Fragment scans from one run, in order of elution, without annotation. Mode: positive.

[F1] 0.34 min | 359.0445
x=62.9822 y=80
x=80.9481 y=12
x=132.0033 y=91
x=134.0189 y=36
x=138.0525 y=45
x=146.0189 y=23
x=160.0349 y=25
x=171.9955 y=11
x=175.0454 y=14
x=178.0089 y=21
x=189.0613 y=21
x=197.9746 y=18
x=199.9906 y=164
x=204.0244 y=110
x=226.0070 y=34
x=255.0325 y=85
x=257.0499 y=47
x=269.0485 y=459
x=271.0635 y=27
x=287.0592 y=161
x=301.0388 y=107
x=313.0314 y=16
x=315.0546 y=48
x=359.0437 y=999

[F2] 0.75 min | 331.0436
x=56.9654 y=344
x=118.0106 y=63
x=125.1073 y=117
x=142.0175 y=128
x=160.0285 y=82
x=164.0233 y=104
x=181.0645 y=84
x=197.0589 y=118
x=199.0754 y=231
x=217.0858 y=121
x=225.0547 y=543
x=243.0657 y=699
x=261.0757 y=196
x=269.0451 y=338
x=287.0550 y=999
x=303.0483 y=66
x=305.0656 y=259
x=331.0473 y=474

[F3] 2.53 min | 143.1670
x=55.0549 y=30
x=57.0703 y=37
x=58.0657 y=49
x=60.0813 y=999
x=61.0843 y=21
x=78.9969 y=22
x=83.0857 y=24
x=86.0867 y=22
x=97.0076 y=141
x=101.9506 y=24
x=102.0126 y=40
x=114.1152 y=83
x=120.0237 y=580
x=143.1670 y=425

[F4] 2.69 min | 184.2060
x=55.0549 y=34
x=60.0812 y=104
x=85.0198 y=32
x=95.0489 y=50
x=96.0524 y=65
x=100.0891 y=34
x=124.0472 y=112
x=156.0741 y=67
x=164.8937 y=36
x=169.0496 y=117
x=175.0374 y=36
x=184.2059 y=999

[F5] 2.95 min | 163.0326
x=100.1166 y=27
x=105.0334 y=273
x=116.9661 y=66
x=130.0507 y=29
x=134.9836 y=30
x=136.0216 y=86
x=139.9822 y=157
x=140.0302 y=47
x=163.0324 y=999

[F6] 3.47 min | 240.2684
x=60.0812 y=100
x=240.2687 y=999

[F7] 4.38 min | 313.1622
x=65.0925 y=15
x=67.0140 y=18
x=118.1090 y=17
x=149.0598 y=145
x=313.1620 y=999

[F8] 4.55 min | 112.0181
x=67.9716 y=29
x=70.9422 y=677
x=88.0035 y=30
x=88.9525 y=522
x=89.0020 y=999
x=98.0074 y=622
x=106.9631 y=122
x=107.0133 y=34

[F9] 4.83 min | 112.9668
x=55.0183 y=67
x=57.9353 y=25
x=58.0655 y=65
x=69.0338 y=32
x=71.9405 y=999
x=72.9375 y=29
x=81.0336 y=21
x=89.9508 y=225
x=90.0009 y=159
x=96.0808 y=49
x=99.0060 y=58
x=102.9563 y=25
x=107.9613 y=47
x=112.9668 y=62

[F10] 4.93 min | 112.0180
x=70.9421 y=434
x=79.9970 y=22
x=88.0042 y=70
x=88.9525 y=329
x=89.0021 y=999
x=98.0073 y=547
x=106.9631 y=112
x=107.0128 y=28

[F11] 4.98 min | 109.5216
x=68.9431 y=20
x=72.9374 y=29
x=74.9978 y=34
x=77.9989 y=144
x=86.0065 y=34
x=87.0041 y=999
x=90.9477 y=35
x=96.0093 y=100

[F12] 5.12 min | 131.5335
x=62.9295 y=65
x=72.9374 y=182
x=73.0287 y=32
x=87.0040 y=34
x=88.0043 y=999
x=90.9035 y=53
x=90.9478 y=145
x=97.0096 y=556
x=99.0034 y=38
x=106.0148 y=32
x=108.9584 y=40
x=113.9638 y=131
x=115.9640 y=156
x=116.9719 y=30
x=121.9663 y=43
x=122.0193 y=61

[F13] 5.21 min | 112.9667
x=55.0184 y=999
x=58.0657 y=38
x=71.9405 y=674
x=72.9373 y=45
x=89.9508 y=150
x=90.0008 y=102
x=90.9477 y=37
x=99.0060 y=58
x=107.9615 y=22
x=112.9669 y=35

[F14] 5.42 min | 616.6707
x=60.0812 y=33
x=284.3312 y=419
x=285.3346 y=999
x=286.3379 y=798
x=287.3412 y=220

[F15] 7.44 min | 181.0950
x=57.9354 y=69
x=98.9615 y=51
x=116.9720 y=999
x=139.9878 y=324
x=148.9621 y=116
x=181.0948 y=246

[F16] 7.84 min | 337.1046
x=58.9768 y=36
x=64.9778 y=999
x=78.8977 y=36
x=90.9942 y=33
x=200.9523 y=105
x=256.1119 y=49
x=279.9217 y=39
x=337.1057 y=251

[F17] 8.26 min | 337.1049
x=64.9778 y=999
x=144.9811 y=59
x=200.9517 y=128
x=202.1086 y=57
x=308.7311 y=59
x=337.1037 y=360

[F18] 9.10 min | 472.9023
x=64.9778 y=999
x=138.1655 y=50
x=200.9518 y=718
x=231.0366 y=61
x=277.7455 y=66
x=301.7796 y=54
x=305.1293 y=136
x=361.1924 y=245
x=370.2381 y=64
x=417.2543 y=114

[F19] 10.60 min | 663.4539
x=55.9477 y=52
x=57.0704 y=377
x=82.0453 y=62
x=90.0686 y=55
x=145.1793 y=72
x=327.0789 y=422
x=383.1411 y=617
x=439.2036 y=699
x=445.0897 y=76
x=495.2662 y=999
x=551.3279 y=282
x=607.3912 y=113

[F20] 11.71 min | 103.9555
x=60.0812 y=40
x=62.9295 y=999
x=82.0485 y=24

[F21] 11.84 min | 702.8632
x=90.9766 y=524
x=158.9641 y=535
x=226.9514 y=999
x=294.9384 y=35
x=362.9261 y=142

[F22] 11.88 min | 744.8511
x=64.9778 y=519
x=73.9981 y=34
x=90.9768 y=70
x=172.9145 y=46
x=200.9521 y=999
x=226.9532 y=55
x=336.9276 y=218
x=404.9149 y=84
x=408.2782 y=47
x=445.3442 y=44

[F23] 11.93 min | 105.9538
x=60.9870 y=53
x=64.9276 y=618
x=78.9972 y=140
x=97.0077 y=999
x=99.0032 y=115

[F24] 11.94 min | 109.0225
x=67.9352 y=763
x=68.9431 y=24
x=70.9421 y=23
x=71.9405 y=21
x=72.9375 y=22
x=74.9978 y=70
x=77.0013 y=135
x=85.9455 y=39
x=86.0065 y=999
x=88.9523 y=31
x=95.0116 y=87
x=98.0134 y=23
x=103.9560 y=25
x=106.9628 y=21

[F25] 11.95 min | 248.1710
x=57.9353 y=32
x=64.9835 y=29
x=94.9523 y=31
x=124.0870 y=999
x=125.0906 y=718
x=138.1299 y=37
x=208.8822 y=54
x=209.8841 y=97
x=226.8942 y=57
x=227.8950 y=181
x=237.8790 y=38

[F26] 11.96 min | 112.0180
x=70.9421 y=837
x=79.9966 y=26
x=88.0043 y=52
x=88.9524 y=561
x=89.0020 y=999
x=97.0096 y=23
x=98.0072 y=459
x=106.9629 y=159

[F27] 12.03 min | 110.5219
x=72.9373 y=34
x=77.9989 y=185
x=87.0041 y=999
x=88.0042 y=214
x=90.9476 y=42
x=96.0092 y=66
x=97.0095 y=83
x=108.9582 y=23

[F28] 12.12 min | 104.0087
x=58.0656 y=22
x=60.9869 y=67
x=62.9295 y=292
x=78.9972 y=148
x=97.0076 y=999
x=99.0032 y=90

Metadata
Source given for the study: environmental samples
MS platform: Q Exactive
Method: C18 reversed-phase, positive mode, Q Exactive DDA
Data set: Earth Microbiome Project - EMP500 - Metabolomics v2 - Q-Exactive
